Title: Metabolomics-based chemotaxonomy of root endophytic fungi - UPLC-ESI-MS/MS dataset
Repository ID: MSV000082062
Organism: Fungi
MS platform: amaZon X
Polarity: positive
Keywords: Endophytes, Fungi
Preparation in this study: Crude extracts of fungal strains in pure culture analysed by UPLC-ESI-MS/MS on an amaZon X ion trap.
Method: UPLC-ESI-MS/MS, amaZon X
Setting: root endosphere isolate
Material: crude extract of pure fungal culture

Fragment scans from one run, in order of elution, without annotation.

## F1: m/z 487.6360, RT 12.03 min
469.277 100
468.259 57
441.322 49
467.236 46
470.321 44
275.060 42
305.191 41
446.038 35
375.184 35
468.045 34
377.298 31
321.169 31
426.231 28
465.770 27

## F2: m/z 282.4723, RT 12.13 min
247.210 100
265.208 90
248.201 20
149.158 20
266.227 15
163.153 14
177.169 14
135.128 11
191.126 10
121.107 6
109.127 6
123.113 6
165.186 6
151.108 5

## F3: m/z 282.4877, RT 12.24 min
265.222 100
247.214 93
248.219 18
149.144 16
163.211 16
135.132 13
266.213 12
177.158 10
123.138 9
121.149 9
111.140 8
125.162 7
153.145 7
109.106 6

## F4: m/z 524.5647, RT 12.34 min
313.265 100
359.190 98
360.195 45
360.680 23
314.257 21
359.669 21
331.248 10
358.253 9
357.763 9
479.287 8
358.722 6
361.178 6
389.214 4
387.197 4

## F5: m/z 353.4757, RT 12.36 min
336.238 100
333.958 73
151.178 36
193.209 36
239.209 35
154.990 30
149.115 27
135.172 24
318.303 22
319.293 22
235.294 19
180.053 18
295.084 12
308.990 12

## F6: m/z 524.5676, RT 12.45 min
359.208 100
313.271 82
360.189 40
359.711 29
360.675 22
314.261 15
331.203 14
387.053 8
479.196 6
357.723 6
389.138 5
358.235 5
361.158 4
505.280 4

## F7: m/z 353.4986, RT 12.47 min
339.253 100
334.128 69
335.179 53
340.205 44
332.006 41
310.154 36
311.156 34
237.042 34
329.772 28

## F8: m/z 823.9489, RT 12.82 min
737.487 100
350.866 92
822.208 69
736.409 66
807.401 63
777.303 62
385.741 57
719.487 54
801.399 54

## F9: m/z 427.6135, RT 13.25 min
409.231 100
410.312 33
285.180 27
381.261 16
303.145 13
407.228 12
161.066 10
244.309 9
384.436 9
411.288 8
283.098 8
284.104 8
347.267 7
368.223 7

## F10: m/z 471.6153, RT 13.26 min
338.128 100
188.067 63
361.321 59
357.169 53
426.213 48
339.043 46
453.255 45
452.366 41
341.307 34
359.217 33
408.276 30
410.995 29
427.145 27
467.341 27

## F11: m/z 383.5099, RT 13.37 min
341.135 100
369.232 15
372.196 13
339.115 13
340.226 11
368.148 11
365.223 10
229.074 10
347.208 10
366.404 9
356.807 9
163.053 9
363.936 9
257.233 8

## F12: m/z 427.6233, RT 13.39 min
409.266 100
391.283 34
285.170 22
410.278 21
339.134 12
408.259 12
381.316 11
392.263 11
267.142 10
363.277 10
309.191 8
301.145 7
303.138 7
175.069 5

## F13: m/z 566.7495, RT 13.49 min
387.217 100
341.307 70
388.199 67
387.702 36
388.720 23
342.295 20
507.260 10
389.184 7
386.193 7
385.769 5
359.294 5
415.141 4
417.192 4
509.215 3

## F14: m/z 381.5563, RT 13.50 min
283.241 100
325.147 60
323.084 49
298.303 41
249.053 39
363.084 28
186.991 20
201.084 19
127.021 18
204.854 18
364.426 15
155.052 14
294.048 5

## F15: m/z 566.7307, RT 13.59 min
387.230 100
341.305 65
388.201 38
387.714 35
388.732 18
551.358 17
342.337 13
389.212 10
507.250 9
509.232 5
551.043 5
359.307 4
386.239 4
385.779 4

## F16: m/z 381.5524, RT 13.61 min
339.197 100
310.253 66
363.204 65
363.025 43
143.053 38
359.411 38
328.398 38
267.213 31
280.010 31
231.162 28
212.116 24
151.053 21
254.084 19
246.209 19

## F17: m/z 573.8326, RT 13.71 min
461.273 100
557.300 74
281.235 61
394.269 47
394.664 43
447.280 40
233.083 39
533.250 37
554.289 36
385.689 36
481.167 35
515.285 34
263.056 33
544.248 32

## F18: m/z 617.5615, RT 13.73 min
320.220 100
599.344 74
600.479 50
319.204 22
451.219 17
601.523 17
321.295 16
615.338 15
571.173 15
573.319 15
437.194 15
557.294 14
597.498 12
602.744 11

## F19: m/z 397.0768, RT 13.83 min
311.179 100
377.296 96
378.249 34
269.122 33
325.226 28
307.197 23
251.178 22
293.186 17
312.166 17
270.211 16
241.172 15
283.274 12
374.236 11
227.116 10

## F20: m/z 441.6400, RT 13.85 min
423.265 100
213.126 16
325.207 15
353.197 15
407.362 14
424.089 14
273.129 14
351.305 13
425.310 12
128.066 12
177.053 12
420.135 12
299.269 12
324.975 11

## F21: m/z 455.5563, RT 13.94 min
329.192 100
437.313 76
312.332 72
315.180 52
199.985 50
453.331 48
313.276 48
436.289 47
439.305 46
311.077 44
240.999 39
247.084 39
301.127 38
440.207 37

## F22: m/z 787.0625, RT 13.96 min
743.241 100
311.221 97
780.174 96
785.086 85
784.031 79
735.485 73
738.234 60
784.676 57
647.256 54
649.468 53
767.424 52
784.330 52
376.928 52
576.306 51

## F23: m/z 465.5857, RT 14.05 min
353.216 100
351.290 40
352.148 10
354.207 9
310.179 3
445.998 3
341.066 3
336.209 3
463.741 3
435.311 3
339.241 3
462.758 3
447.244 3
352.358 3

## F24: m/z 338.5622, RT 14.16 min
303.289 100
321.286 97
304.302 25
322.307 23
163.177 12
149.174 12
268.281 7
205.206 7
240.235 6
282.252 6
254.279 6
123.135 6
219.253 6
177.144 5

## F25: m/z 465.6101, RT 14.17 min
353.256 100
351.218 21
354.267 12
448.334 9
355.285 5
447.238 5
270.297 5
449.304 4
230.893 4
355.017 4
186.145 4
339.095 4
408.285 3
337.109 3

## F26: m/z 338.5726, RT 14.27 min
321.275 100
303.281 78
322.294 21
304.301 20
149.170 12
135.154 12
163.152 9
268.262 8
205.185 7
282.293 6
121.143 6
254.193 6
109.110 6
191.166 5

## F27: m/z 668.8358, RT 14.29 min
311.256 100
557.367 88
283.224 64
559.421 41
631.412 32
473.242 25
633.405 21
284.259 21
651.342 20
430.100 20
624.283 19
652.332 18
389.188 18
637.888 17

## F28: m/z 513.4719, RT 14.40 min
283.259 100
495.347 97
494.235 83
401.410 69
327.045 62
311.331 57
256.312 43
369.324 42
455.256 42
445.898 38
395.199 38
243.008 37
494.853 36
395.434 34

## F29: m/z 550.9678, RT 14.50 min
298.328 100
299.326 20
377.366 20
465.144 7
305.212 5
293.197 5
393.067 4
507.267 4
296.311 4
378.246 4
533.442 4
532.289 3
343.126 3
475.257 3

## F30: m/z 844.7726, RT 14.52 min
837.983 100
737.537 74
833.493 72
838.330 67
841.710 65
843.092 60
621.501 60
619.265 59
563.406 53
793.430 52
837.680 49
677.332 49
838.557 47
696.897 47

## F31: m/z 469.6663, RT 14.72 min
270.242 100
339.151 43
378.303 30
299.209 24
329.233 20
216.897 20
384.804 20
457.148 19
341.084 17
205.023 17
171.178 16
263.180 15
413.709 14
386.376 14

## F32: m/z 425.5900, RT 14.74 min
226.248 100
309.366 70
407.207 70
150.147 50
409.208 50
293.084 46
350.116 44
196.053 43
406.304 43
177.084 33
260.116 33
257.808 32
408.180 30
282.303 29

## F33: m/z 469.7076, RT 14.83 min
339.103 100
329.161 96
328.142 66
442.297 60
301.263 52
270.257 50
337.117 50
341.131 48
451.242 47
264.147 43
330.178 43
441.375 40
287.137 40
406.340 37

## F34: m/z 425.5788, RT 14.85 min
402.140 100
231.178 90
407.068 88
301.181 74
363.237 73
227.182 72
406.151 69
409.301 66
177.114 66
381.323 59
268.709 58
380.171 55
394.272 55
408.350 55

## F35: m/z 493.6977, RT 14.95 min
381.302 100
379.235 43
382.275 22
309.303 6
270.200 6
436.242 6
413.209 5
349.258 5
472.283 5
366.303 4
406.866 4
327.271 3
461.053 3
344.929 3

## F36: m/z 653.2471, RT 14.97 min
651.405 100
619.420 68
617.318 61
651.623 61
618.352 40
615.402 34
472.773 26
430.088 20
467.284 17
351.209 15
408.207 15
437.180 14
624.658 13
527.059 13

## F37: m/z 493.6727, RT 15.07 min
381.240 100
382.260 29
379.207 24
474.217 14
298.311 13
472.228 13
476.316 12
475.338 11
338.171 10
473.175 9
447.234 8
200.113 8
283.147 7
279.087 7

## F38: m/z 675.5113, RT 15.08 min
673.375 100
673.071 62
673.764 27
541.295 25
419.103 24
389.160 20
672.719 12
542.307 10
657.270 9
390.209 9
664.123 7
601.323 5
615.866 5
666.363 4

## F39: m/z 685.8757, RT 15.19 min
369.209 100
448.240 47
402.272 45
678.241 32
639.305 30
422.992 27
447.209 22
511.209 18
641.770 14

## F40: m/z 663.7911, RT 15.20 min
607.318 100
551.280 60
608.247 37
552.267 18
495.259 14
496.263 7
609.339 6
553.289 6
607.814 4
551.912 3
608.514 2
497.176 1

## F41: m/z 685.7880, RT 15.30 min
657.709 100
603.428 13

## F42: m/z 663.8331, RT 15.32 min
607.311 100
551.260 60
608.303 39
552.252 24
495.206 16
609.319 8
496.190 8
553.169 4
497.285 2
551.722 2
553.465 1
554.147 1

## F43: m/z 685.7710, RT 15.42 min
651.272 100
521.182 65
619.240 58
430.272 48
655.306 46
487.366 42
516.774 40
663.402 36
648.366 36
611.272 29
405.240 26
283.023 25
493.210 22
445.272 17

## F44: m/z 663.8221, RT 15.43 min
607.293 100
551.258 76
608.249 34
552.255 27
495.238 14
609.326 10
496.197 7
553.279 4
607.728 2
551.749 2
497.316 2

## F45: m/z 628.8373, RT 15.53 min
516.212 100
573.293 66
545.358 48
611.178 42
583.807 41
621.593 40
583.419 36
503.294 32
317.251 29
563.406 29
621.820 27
620.804 23
487.084 23
554.826 22

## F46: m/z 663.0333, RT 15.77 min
607.290 100
551.276 50
608.235 28
552.262 21
495.315 11
496.177 6
655.088 3
460.303 2
197.080 2
661.382 2
606.528 2
607.799 2
605.022 2
655.934 2

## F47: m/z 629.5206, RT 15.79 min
573.333 100
574.296 30
317.136 29
516.186 11
575.330 6
517.197 6
261.088 6
289.184 5
318.089 4
345.250 3
611.428 2
373.158 2
613.376 2
494.724 2

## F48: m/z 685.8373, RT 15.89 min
682.036 100
682.710 62
683.339 38
663.040 32
667.210 21
683.516 19
683.126 19
453.238 19
517.696 18
465.272 18
663.378 18
598.427 18
682.425 17
561.294 16

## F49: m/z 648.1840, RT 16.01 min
640.697 100
603.301 91
335.193 83
467.179 80
641.076 75
389.398 68
622.681 65
545.272 65
563.253 62
631.897 61
539.678 61
418.147 60
351.084 58
215.070 57

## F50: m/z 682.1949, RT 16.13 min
621.281 100
244.072 82
674.338 69
232.897 56
659.322 51
286.148 49
543.290 48
489.360 48
660.336 48
447.323 47
553.837 46
408.205 46
576.804 44
495.866 44

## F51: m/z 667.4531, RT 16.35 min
593.929 100
640.335 75
630.650 68
409.209 57
659.900 52
389.166 52
348.331 47
561.289 47
665.333 46
568.305 46
622.241 44
349.097 44
233.024 43
467.241 39

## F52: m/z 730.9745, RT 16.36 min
720.116 100
683.286 70
713.897 60
684.329 58
389.152 52
358.116 50
695.400 44
626.834 42
571.116 42
666.709 39
729.408 39
728.899 37
377.306 34
467.365 34

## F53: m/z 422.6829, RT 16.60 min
336.229 100
337.227 39
134.136 25
148.135 15
322.238 9
350.271 9
351.337 7
338.192 5
296.222 4
323.264 3
162.160 3
135.143 3
352.163 3
120.084 3

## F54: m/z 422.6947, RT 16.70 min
336.242 100
337.231 34
148.122 14
134.099 12
351.305 11
322.230 10
350.257 9
338.215 6
323.227 4
296.257 3
352.255 2
365.280 2
162.076 2
135.143 2

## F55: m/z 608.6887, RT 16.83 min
606.352 100
604.772 70
603.623 57
354.995 56
443.772 49
495.144 47
588.584 47
601.555 47
353.147 41
603.381 36
375.333 34
338.149 32
523.151 31
493.209 30

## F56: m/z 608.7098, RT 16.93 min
337.112 100
519.347 77
524.178 69
336.116 59
582.272 59
354.996 53
591.522 46
512.240 45
592.334 44
315.741 42
547.714 41
349.116 41
248.178 40
547.292 40

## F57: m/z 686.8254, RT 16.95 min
586.349 100
587.319 28
621.312 25
600.522 21
679.405 20
660.929 16
619.511 16
389.235 15
255.081 14
632.772 14
669.897 13
516.250 13
409.205 13
503.268 13

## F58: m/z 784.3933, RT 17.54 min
766.459 100
766.777 89
755.811 56
766.076 45
767.097 42
781.546 36
755.485 34
760.832 31
455.200 28
755.133 25
781.113 24
684.930 23
739.409 22
468.241 21

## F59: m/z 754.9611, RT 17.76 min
711.311 100
712.269 43
710.384 12
713.326 8
752.538 4
750.045 4
753.395 3
732.748 3
709.356 3
749.248 3
750.216 2
737.113 2
737.582 2
737.403 2

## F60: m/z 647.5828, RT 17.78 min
441.235 100
591.279 36
442.266 26
385.203 25
347.139 14
329.145 11
291.119 9
592.295 9
235.020 8
386.168 6
536.279 6
628.498 4
423.241 4
479.229 4

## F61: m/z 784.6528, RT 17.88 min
754.829 100
767.137 91
779.466 84
755.479 78
766.075 74
766.840 69
783.099 68
755.129 66
760.798 65
760.130 64
780.361 64
761.346 63
760.526 62
762.923 62

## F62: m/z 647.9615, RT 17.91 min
441.229 100
591.323 47
442.278 34
385.192 29
592.306 19
347.126 11
329.189 11
386.172 9
235.001 8
291.061 7
628.516 7
634.994 6
367.139 5
273.086 5

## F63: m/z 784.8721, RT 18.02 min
755.070 100
767.044 48
761.136 46
764.302 39
754.809 38
725.679 34
780.987 32
502.372 30
599.429 30
782.567 29
764.652 28
778.050 27
757.708 26
736.384 25

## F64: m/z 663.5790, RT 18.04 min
607.326 100
551.265 64
608.280 43
552.275 32
495.289 16
496.282 8
609.253 4
647.414 3
553.230 3
551.716 2
645.054 1
565.407 1
604.555 1
353.147 1

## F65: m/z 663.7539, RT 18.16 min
607.310 100
551.311 60
608.288 35
552.282 24
495.275 15
647.339 12
609.282 7
607.781 4
496.179 4
648.357 3
553.279 3
608.641 2
653.869 2
496.412 1

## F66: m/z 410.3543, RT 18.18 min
283.142 100
190.065 71
162.069 32
284.149 26
289.131 24
290.147 9
288.281 7
191.090 6
312.087 3
395.274 3
391.707 3
383.198 3
383.712 3
163.094 3

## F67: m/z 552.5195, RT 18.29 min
361.884 100
491.550 19
523.155 19
491.909 17
492.820 16
362.898 13
359.908 13
523.875 12
490.670 12
473.669 11
493.405 11
472.657 10
455.136 9
473.261 8

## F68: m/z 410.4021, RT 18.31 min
283.155 100
190.076 82
162.059 31
289.067 27
284.162 19
134.130 17
191.042 8
289.965 6
163.070 6
288.234 5
382.968 5
388.675 5
257.301 4
318.702 4

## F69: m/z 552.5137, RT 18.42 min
361.866 100
471.659 17
523.378 14
494.326 14
523.035 13
359.904 12
362.894 11
492.752 11
491.017 10
491.584 9
491.800 8
523.666 8
489.658 8
493.120 8

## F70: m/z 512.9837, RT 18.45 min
484.703 100
491.091 99
492.075 99
487.923 96
494.047 94
504.199 94
485.415 89
495.375 88
487.422 88
485.742 81
455.262 80
504.562 76
490.490 74
486.211 73

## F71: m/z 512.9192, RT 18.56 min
491.678 100
504.349 80
493.213 77
492.812 73
494.675 66
491.207 59
502.476 59
486.828 57
504.936 54
490.887 53
485.589 51
492.383 51
455.292 48
495.246 45

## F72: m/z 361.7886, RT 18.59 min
261.891 100
289.878 34
200.009 20
262.892 14
339.056 14
171.973 11
317.867 11
342.240 10
336.212 8
337.732 7
302.880 7
343.947 6
314.052 6
287.853 5

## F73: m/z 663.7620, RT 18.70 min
607.287 100
551.261 60
608.283 34
552.245 22
647.324 14
495.247 13
609.381 7
553.269 6
496.231 6
648.366 5
607.761 4
616.592 2
608.523 2
564.755 2

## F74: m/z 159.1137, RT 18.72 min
114.974 100
149.934 39
141.935 21
139.984 17
107.885 13
128.921 8
100.134 6
138.905 4
135.863 4
140.938 4

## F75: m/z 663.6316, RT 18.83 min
607.302 100
551.282 51
608.269 41
552.259 24
495.229 15
647.329 13
609.283 6
648.303 6
553.326 5
496.194 4
606.943 3
607.655 2
623.740 2
633.989 2

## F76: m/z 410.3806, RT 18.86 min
283.163 100
190.073 73
162.069 39
289.047 28
284.161 25
387.796 10
134.099 10
387.289 9
388.478 8
288.097 8
191.042 7
318.710 6
285.156 6
382.963 5

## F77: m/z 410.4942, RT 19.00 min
283.132 100
190.094 67
162.094 40
289.136 25
284.165 18
134.128 12
388.068 9
382.932 8
318.724 7
285.149 5
388.739 5
383.262 5
191.165 5
386.795 5

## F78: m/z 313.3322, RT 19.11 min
109.111 100
257.229 51
137.144 35
129.960 33
308.302 26
123.052 25
111.064 24
267.084 21
238.959 21
187.067 21
179.227 20
147.116 18
294.241 18
311.055 17

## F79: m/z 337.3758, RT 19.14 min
205.065 100
267.021 73
189.018 49
231.030 27
143.045 24
249.061 19
268.031 15
221.071 12
206.106 12
190.034 7
319.080 6
222.072 4
250.081 4
293.917 3

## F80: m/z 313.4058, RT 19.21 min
257.270 100
123.132 48
258.208 45
221.101 29
286.241 26
212.773 23
295.779 19
137.022 19
297.084 17
173.209 17
160.022 16
296.336 14
254.802 14
172.178 13

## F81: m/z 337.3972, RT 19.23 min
205.107 100
189.020 97
266.996 82
249.062 32
143.084 31
231.028 23
221.130 19
268.072 18
206.064 13
190.086 8
165.131 6
149.116 6
321.059 5
295.785 5

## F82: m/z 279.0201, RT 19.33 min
167.025 100
219.033 62
219.980 44
137.084 43
250.262 35
276.773 35
260.866 31
262.209 28
202.965 24
222.120 21
180.115 21
274.803 15
245.145 15
175.178 15
